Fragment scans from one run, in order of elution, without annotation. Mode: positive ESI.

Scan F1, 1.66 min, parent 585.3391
{"mz": [114.0915, 123.0919, 149.0728, 158.1175, 159.1210, 193.1001, 219.0764, 245.1903, 341.1602, 342.1635, 585.3386], "intensity": [38, 15, 5, 100, 9, 14, 33, 6, 38, 13, 34]}

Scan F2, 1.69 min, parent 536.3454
{"mz": [114.0915, 158.1175, 159.1205, 219.0763, 220.0801, 245.1891, 292.1655, 293.1742, 536.3443], "intensity": [39, 100, 10, 99, 14, 8, 39, 8, 42]}

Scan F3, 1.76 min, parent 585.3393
{"mz": [114.0915, 123.0918, 149.0727, 158.1174, 159.1212, 193.0968, 219.0762, 220.0829, 245.1894, 305.1467, 341.1603, 342.1706, 585.3371], "intensity": [39, 12, 6, 100, 8, 17, 37, 4, 6, 42, 41, 10, 31]}

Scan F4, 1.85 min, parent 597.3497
{"mz": [114.0915, 158.1174, 159.1210, 175.0503, 193.0972, 219.0761, 220.0794, 237.0866, 238.0897, 245.1857, 277.1180, 353.1708, 597.3492], "intensity": [42, 100, 10, 4, 4, 38, 5, 22, 3, 10, 9, 15, 34]}

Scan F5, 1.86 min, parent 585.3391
{"mz": [114.0915, 123.0917, 149.0709, 158.1175, 159.1210, 193.0970, 219.0762, 220.0802, 245.1856, 305.1466, 341.1604, 342.1631, 585.3383], "intensity": [37, 10, 9, 100, 9, 19, 32, 3, 7, 22, 38, 10, 29]}

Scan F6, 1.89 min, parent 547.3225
{"mz": [87.0444, 114.0915, 155.0701, 156.0737, 158.1174, 159.1207, 303.1429, 547.3221], "intensity": [11, 41, 31, 3, 100, 9, 17, 30]}

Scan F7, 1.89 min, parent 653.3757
{"mz": [114.0915, 155.0701, 158.1174, 159.1210, 173.0809, 175.0864, 176.0896, 193.0970, 409.1956, 653.3743], "intensity": [37, 10, 100, 9, 4, 29, 4, 6, 5, 33]}

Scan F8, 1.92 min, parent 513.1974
{"mz": [151.0340, 173.0186, 173.0833, 187.0081, 253.0550, 257.0498, 257.1036, 258.0519, 259.0751, 279.0811, 280.0843, 385.0976], "intensity": [17, 5, 4, 3, 4, 19, 14, 4, 8, 100, 14, 4]}

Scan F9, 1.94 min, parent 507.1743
{"mz": [114.0917, 163.0276, 181.0384, 273.0641, 274.0715, 274.0948, 291.0746, 292.0778], "intensity": [4, 23, 5, 100, 10, 4, 39, 5]}

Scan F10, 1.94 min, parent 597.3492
{"mz": [114.0915, 158.1174, 159.1209, 175.0504, 193.0607, 193.0968, 219.0761, 220.0797, 237.0867, 238.0897, 245.1855, 277.1181, 353.1703, 597.3491], "intensity": [40, 100, 10, 4, 5, 4, 30, 4, 26, 3, 10, 6, 13, 38]}

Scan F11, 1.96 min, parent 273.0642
{"mz": [87.0446, 100.9913, 114.0916, 119.0017, 126.0914, 137.0121, 145.0168, 155.0700, 158.1175, 163.0276, 164.0314, 170.1538, 181.0381, 188.0793, 214.0586, 231.0848, 257.0644, 273.0642], "intensity": [14, 7, 35, 22, 13, 9, 9, 8, 24, 100, 6, 15, 32, 6, 10, 6, 8, 85]}

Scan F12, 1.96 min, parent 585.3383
{"mz": [102.0917, 114.0916, 123.0917, 149.0708, 158.1174, 159.1209, 193.0969, 219.0762, 220.0795, 245.1856, 341.1604, 342.1632, 585.3378], "intensity": [6, 39, 9, 10, 100, 10, 21, 30, 3, 7, 42, 10, 31]}

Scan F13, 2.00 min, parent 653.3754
{"mz": [114.0915, 115.0961, 155.0701, 158.1175, 159.1208, 173.0832, 175.0864, 176.0923, 193.0999, 222.1595, 409.2047, 653.3752], "intensity": [42, 3, 9, 100, 9, 3, 27, 4, 4, 8, 6, 38]}

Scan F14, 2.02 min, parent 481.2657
{"mz": [114.0916, 158.1175, 159.1210, 193.0970, 194.1005, 237.0867, 238.0901, 245.1857, 481.2659], "intensity": [44, 100, 10, 22, 3, 90, 14, 12, 34]}

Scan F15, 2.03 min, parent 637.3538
{"mz": [114.0915, 158.1174, 159.1210, 637.3542], "intensity": [36, 100, 9, 19]}

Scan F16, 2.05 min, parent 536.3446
{"mz": [114.0915, 158.1174, 159.1209, 219.0762, 220.0795, 245.1856, 292.1651, 293.1686, 463.2546, 536.3438], "intensity": [39, 100, 10, 100, 14, 9, 43, 7, 3, 39]}

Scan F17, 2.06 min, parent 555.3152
{"mz": [145.0735, 189.0633, 289.1075, 289.1214, 289.1519, 290.1550], "intensity": [14, 6, 3, 4, 100, 19]}

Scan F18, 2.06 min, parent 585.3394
{"mz": [114.0916, 123.0917, 149.0709, 158.1175, 159.1209, 193.0971, 219.0760, 220.0798, 245.1857, 321.1350, 341.1604, 342.1646, 585.3388], "intensity": [38, 10, 8, 100, 10, 22, 32, 5, 7, 4, 37, 9, 30]}

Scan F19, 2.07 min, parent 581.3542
{"mz": [114.0915, 158.1174, 159.1209, 175.0500, 193.0606, 193.0971, 219.0761, 237.0867, 238.0899, 245.1856, 319.1646, 337.1752, 581.3537], "intensity": [36, 100, 9, 4, 9, 6, 7, 65, 9, 10, 7, 5, 42]}

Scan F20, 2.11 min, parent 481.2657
{"mz": [114.0915, 158.1174, 159.1210, 193.0970, 237.0867, 238.0900, 245.1857, 481.2661], "intensity": [43, 100, 9, 22, 83, 13, 9, 34]}

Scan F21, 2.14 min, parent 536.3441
{"mz": [114.0915, 158.1174, 159.1209, 175.0499, 219.0762, 220.0794, 245.1857, 292.1651, 293.1679, 536.3438], "intensity": [36, 100, 9, 3, 93, 12, 7, 41, 8, 34]}

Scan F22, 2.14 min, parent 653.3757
{"mz": [114.0916, 155.0701, 158.1175, 159.1210, 173.0809, 175.0864, 176.0902, 193.0969, 409.1967, 653.3745], "intensity": [39, 8, 100, 9, 4, 27, 3, 6, 6, 31]}

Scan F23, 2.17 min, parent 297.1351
{"mz": [89.0602, 107.0704, 114.0915, 121.0761, 123.0917, 149.0709, 150.0746, 155.0701, 158.1175, 167.1064, 173.0807, 192.0765, 193.0968, 219.0761, 236.1026, 255.1336, 261.1316, 297.1343], "intensity": [9, 9, 29, 5, 15, 100, 8, 6, 17, 11, 11, 25, 8, 9, 7, 7, 7, 5]}

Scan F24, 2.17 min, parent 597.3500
{"mz": [114.0915, 158.1174, 159.1208, 175.0503, 193.0605, 193.0966, 219.0761, 220.0796, 237.0867, 245.1855, 277.1178, 353.1702, 354.1735, 597.3488], "intensity": [40, 100, 9, 4, 5, 3, 30, 4, 18, 8, 10, 20, 5, 32]}

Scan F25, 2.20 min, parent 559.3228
{"mz": [99.0444, 114.0916, 155.0701, 158.1175, 159.1210, 315.1434, 316.1454, 559.3219], "intensity": [10, 43, 33, 100, 8, 13, 3, 26]}

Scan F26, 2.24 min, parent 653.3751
{"mz": [114.0916, 155.0702, 158.1175, 159.1208, 173.0807, 175.0865, 193.0968, 409.1965, 653.3745], "intensity": [39, 7, 100, 8, 5, 30, 5, 6, 33]}

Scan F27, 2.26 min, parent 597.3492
{"mz": [102.0918, 114.0916, 158.1175, 159.1209, 175.0501, 193.0604, 193.0968, 219.0762, 220.0793, 237.0868, 245.1858, 277.1180, 353.1703, 354.1744, 597.3492], "intensity": [3, 38, 100, 10, 4, 4, 5, 28, 3, 20, 10, 7, 22, 5, 33]}

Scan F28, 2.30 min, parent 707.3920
{"mz": [111.0443, 114.0915, 129.0547, 155.0701, 158.1174, 159.1208, 173.0807, 217.1066, 229.1066, 707.3951], "intensity": [6, 41, 3, 17, 100, 10, 10, 3, 4, 34]}

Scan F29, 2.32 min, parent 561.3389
{"mz": [101.0600, 114.0916, 115.0962, 155.0701, 156.0758, 158.1174, 159.1211, 240.2370, 317.1587, 561.3379], "intensity": [15, 41, 4, 35, 4, 100, 9, 5, 16, 31]}

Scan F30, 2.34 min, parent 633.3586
{"mz": [111.0442, 114.0915, 155.0701, 158.1174, 159.1209, 173.0807, 217.1068, 389.1799, 633.3584], "intensity": [4, 38, 27, 100, 9, 12, 4, 12, 35]}

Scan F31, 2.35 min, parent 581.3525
{"mz": [114.0915, 158.1174, 159.1209, 175.0499, 193.0606, 193.0969, 219.0762, 237.0866, 238.0900, 245.1856, 301.0581, 319.1646, 337.1752, 581.3536], "intensity": [35, 100, 9, 4, 15, 7, 6, 59, 9, 10, 5, 8, 8, 37]}

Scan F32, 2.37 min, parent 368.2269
{"mz": [108.0821, 111.0443, 114.0915, 123.0918, 129.0560, 149.0726, 151.0864, 152.0900, 155.0699, 158.1175, 173.0807, 217.1068, 218.1098, 219.0799, 239.0888, 261.1368, 323.1750, 348.1317], "intensity": [6, 12, 36, 15, 5, 7, 37, 10, 21, 28, 25, 100, 14, 5, 47, 7, 7, 8]}

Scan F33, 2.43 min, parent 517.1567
{"mz": [301.0590, 302.0624, 319.0695, 320.0731], "intensity": [100, 14, 35, 5]}

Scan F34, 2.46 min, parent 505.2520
{"mz": [114.0915, 145.0736, 158.1175, 239.0887, 240.0920, 289.1515, 290.1549, 309.0406], "intensity": [4, 3, 11, 100, 12, 22, 4, 5]}

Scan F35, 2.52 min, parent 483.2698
{"mz": [83.0861, 114.0915, 121.0761, 149.0709, 158.1175, 159.1210, 167.0814, 168.0851, 193.0970, 237.0869, 238.0906, 249.1593], "intensity": [18, 13, 3, 11, 14, 6, 100, 9, 7, 7, 5, 12]}

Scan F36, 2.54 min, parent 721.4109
{"mz": [111.0442, 114.0915, 155.0701, 158.1173, 159.1208, 173.0807, 217.1067, 477.2325, 721.4104], "intensity": [4, 39, 29, 100, 9, 9, 5, 4, 27]}

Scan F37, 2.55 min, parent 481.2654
{"mz": [114.0915, 158.1174, 159.1210, 167.0813, 193.0970, 194.1007, 237.0643, 237.0867, 238.0898, 245.1855, 437.2752, 438.2797, 481.2633], "intensity": [46, 100, 11, 10, 35, 5, 5, 86, 11, 14, 17, 5, 19]}

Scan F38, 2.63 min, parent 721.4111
{"mz": [111.0442, 114.0916, 155.0701, 158.1175, 159.1209, 173.0807, 217.1068, 477.2325, 721.4108], "intensity": [5, 38, 30, 100, 9, 8, 5, 4, 32]}

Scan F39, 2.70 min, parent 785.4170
{"mz": [111.0443, 114.0916, 155.0701, 158.1175, 159.1209, 173.0808, 217.1071, 219.0762, 261.1332, 325.1390, 785.4165], "intensity": [4, 39, 15, 100, 9, 6, 4, 16, 4, 4, 27]}

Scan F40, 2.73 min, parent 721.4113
{"mz": [111.0444, 114.0915, 155.0701, 158.1174, 159.1210, 173.0808, 217.1070, 477.2306, 721.4102], "intensity": [4, 36, 26, 100, 8, 7, 5, 4, 30]}

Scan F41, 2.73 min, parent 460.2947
{"mz": [89.0610, 102.0927, 103.0757, 104.0801, 114.0915, 123.0918, 133.0875, 135.0487, 147.0472, 147.1015, 149.0709, 158.1176, 179.0729, 191.0729, 192.0793, 271.1547, 314.1668, 397.2317], "intensity": [10, 9, 100, 8, 98, 84, 9, 11, 17, 38, 22, 21, 10, 11, 6, 14, 9, 7]}

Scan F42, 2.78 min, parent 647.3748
{"mz": [111.0442, 114.0915, 155.0701, 158.1174, 159.1209, 187.0963, 403.1956, 647.3740], "intensity": [5, 40, 37, 100, 9, 8, 12, 29]}

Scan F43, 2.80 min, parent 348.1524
{"mz": [89.0601, 111.0443, 114.0915, 123.0917, 155.0702, 157.0837, 158.1174, 173.0808, 175.0451, 188.0793, 189.0833, 214.0586, 217.1069, 232.0690, 233.0722, 331.1257, 333.1538, 348.1531], "intensity": [3, 3, 8, 2, 4, 3, 4, 5, 6, 22, 2, 3, 11, 45, 5, 3, 5, 100]}

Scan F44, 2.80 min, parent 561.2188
{"mz": [89.0602, 107.0705, 147.0551, 175.0501, 193.0606, 193.0970, 219.0762, 220.0794, 237.0866, 238.0899, 281.1127, 282.1160], "intensity": [24, 48, 3, 7, 6, 21, 100, 14, 56, 8, 43, 8]}

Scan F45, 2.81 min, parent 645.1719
{"mz": [114.0915, 119.0017, 145.0169, 155.0701, 158.1174, 163.0276, 164.0308, 181.0381, 187.0963, 191.0225, 192.0258, 209.0330, 365.0652, 366.0683, 383.0756, 384.0788, 403.1957], "intensity": [17, 7, 6, 17, 48, 62, 3, 17, 4, 96, 5, 18, 100, 19, 17, 3, 6]}

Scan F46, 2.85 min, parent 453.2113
{"mz": [103.0758, 114.0915, 145.0735, 158.1174, 193.0970, 219.0763, 239.0890, 254.1447, 287.1362, 293.1368, 294.1400, 305.1514, 319.1159, 331.1262, 337.1267, 338.1296, 350.1700, 453.2108], "intensity": [2, 12, 3, 9, 2, 3, 2, 2, 4, 9, 2, 1, 3, 7, 28, 5, 1, 100]}

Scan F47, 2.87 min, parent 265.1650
{"mz": [75.1003, 100.0760, 101.0600, 103.0758, 114.0915, 115.0391, 123.0932, 129.0546, 141.0910, 149.0708, 158.1175, 167.0821, 175.0526, 192.0767, 245.1855, 246.1927, 248.1389, 249.1425], "intensity": [48, 100, 8, 15, 80, 17, 13, 22, 13, 23, 25, 8, 9, 11, 45, 9, 79, 13]}

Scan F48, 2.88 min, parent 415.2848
{"mz": [89.0602, 100.0760, 103.0756, 114.0915, 123.0917, 124.0953, 147.1014, 149.0708, 158.1175, 167.0813, 222.1596, 248.1390, 297.1341, 298.1373, 315.1447, 316.1477, 370.2232, 371.2261], "intensity": [12, 47, 41, 13, 100, 8, 17, 53, 9, 21, 15, 27, 82, 19, 27, 7, 74, 23]}

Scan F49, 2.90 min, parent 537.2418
{"mz": [114.0915, 115.0961, 123.0934, 149.0722, 155.0722, 158.1174, 345.1567, 537.2405], "intensity": [59, 4, 3, 2, 3, 9, 2, 100]}

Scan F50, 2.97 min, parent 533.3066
{"mz": [87.0445, 89.0601, 90.0634, 103.0756, 104.0790, 114.0915, 133.0858, 134.0893, 147.1013, 148.1047, 149.0708, 158.1174, 175.0855, 177.1119, 193.0969, 194.1004, 385.2423, 533.3060], "intensity": [5, 70, 3, 100, 5, 5, 50, 4, 36, 3, 11, 4, 6, 14, 100, 13, 16, 23]}

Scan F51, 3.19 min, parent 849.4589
{"mz": [111.0442, 114.0915, 155.0701, 158.1174, 159.1208, 173.0807, 217.1068, 605.2802, 849.4575], "intensity": [5, 39, 26, 100, 9, 13, 8, 3, 26]}

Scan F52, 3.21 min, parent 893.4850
{"mz": [111.0442, 114.0915, 155.0701, 158.1174, 159.1209, 173.0806, 217.1068, 893.4844], "intensity": [4, 39, 32, 100, 9, 8, 7, 18]}

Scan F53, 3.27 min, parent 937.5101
{"mz": [111.0442, 114.0915, 155.0701, 158.1173, 159.1208, 173.0806, 217.1066, 937.5099], "intensity": [5, 38, 30, 100, 8, 8, 5, 19]}

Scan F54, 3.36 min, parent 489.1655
{"mz": [103.0756, 114.0915, 145.0168, 155.0700, 158.1174, 163.0275, 181.0380, 207.0536, 251.0798, 252.0831, 255.0535, 273.0640, 274.0672, 291.0746, 317.0902, 361.1164, 362.1198, 489.1641], "intensity": [4, 6, 4, 6, 8, 23, 7, 4, 100, 11, 7, 38, 4, 10, 5, 37, 7, 90]}

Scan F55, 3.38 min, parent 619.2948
{"mz": [111.0443, 123.0917, 149.0708, 155.0701, 173.0807, 193.0969, 213.1018, 215.1175, 217.1068, 219.0761, 233.1281, 255.1335, 259.1073, 261.1326, 297.1339, 365.1701, 403.1967, 513.2335], "intensity": [12, 98, 100, 40, 21, 25, 17, 20, 40, 19, 19, 21, 29, 10, 23, 18, 13, 13]}

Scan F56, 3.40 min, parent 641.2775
{"mz": [114.0926, 158.1194, 293.1413, 337.1316, 345.1511, 407.1739, 431.1501, 493.2155, 494.2211, 519.1235, 519.1945, 520.1972, 641.2784], "intensity": [1, 1, 1, 1, 3, 1, 1, 5, 2, 1, 20, 6, 100]}

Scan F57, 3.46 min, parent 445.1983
{"mz": [89.0601, 103.0757, 106.0654, 108.0684, 114.0915, 123.0917, 124.0953, 149.0708, 150.0745, 158.1175, 271.1548, 297.1340, 323.1133, 445.1975], "intensity": [7, 11, 6, 5, 4, 100, 8, 41, 4, 3, 9, 10, 5, 7]}

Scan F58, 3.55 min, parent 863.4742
{"mz": [111.0442, 114.0915, 155.0701, 158.1174, 159.1210, 187.0962, 619.2946, 863.4738], "intensity": [6, 38, 30, 100, 8, 12, 4, 23]}

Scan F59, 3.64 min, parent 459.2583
{"mz": [83.0860, 103.0756, 114.0915, 122.0839, 123.0917, 149.0708, 149.1071, 167.0813, 167.1176, 168.0848, 168.1212, 175.0863, 193.0969, 194.1004, 315.1809, 359.1708, 360.1740, 441.2491], "intensity": [8, 6, 26, 8, 46, 21, 11, 54, 93, 6, 11, 28, 100, 12, 13, 78, 22, 9]}

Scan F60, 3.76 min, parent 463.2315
{"mz": [89.0601, 103.0757, 111.0454, 114.0914, 123.0917, 124.0950, 149.0708, 155.0701, 163.0275, 167.0814, 173.0830, 219.0762, 249.0866, 268.0831, 271.1551, 297.1331, 315.1469, 463.2297], "intensity": [2, 2, 2, 3, 26, 2, 9, 3, 2, 3, 2, 4, 2, 15, 3, 2, 1, 100]}

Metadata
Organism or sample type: Homo sapiens
MS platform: Q Exactive
Preparation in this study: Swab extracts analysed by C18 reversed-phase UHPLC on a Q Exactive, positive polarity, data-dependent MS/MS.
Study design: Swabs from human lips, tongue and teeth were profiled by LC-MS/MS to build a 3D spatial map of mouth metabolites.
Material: mouth swab
Method: C18 RP-UHPLC, Q Exactive, positive mode
Title: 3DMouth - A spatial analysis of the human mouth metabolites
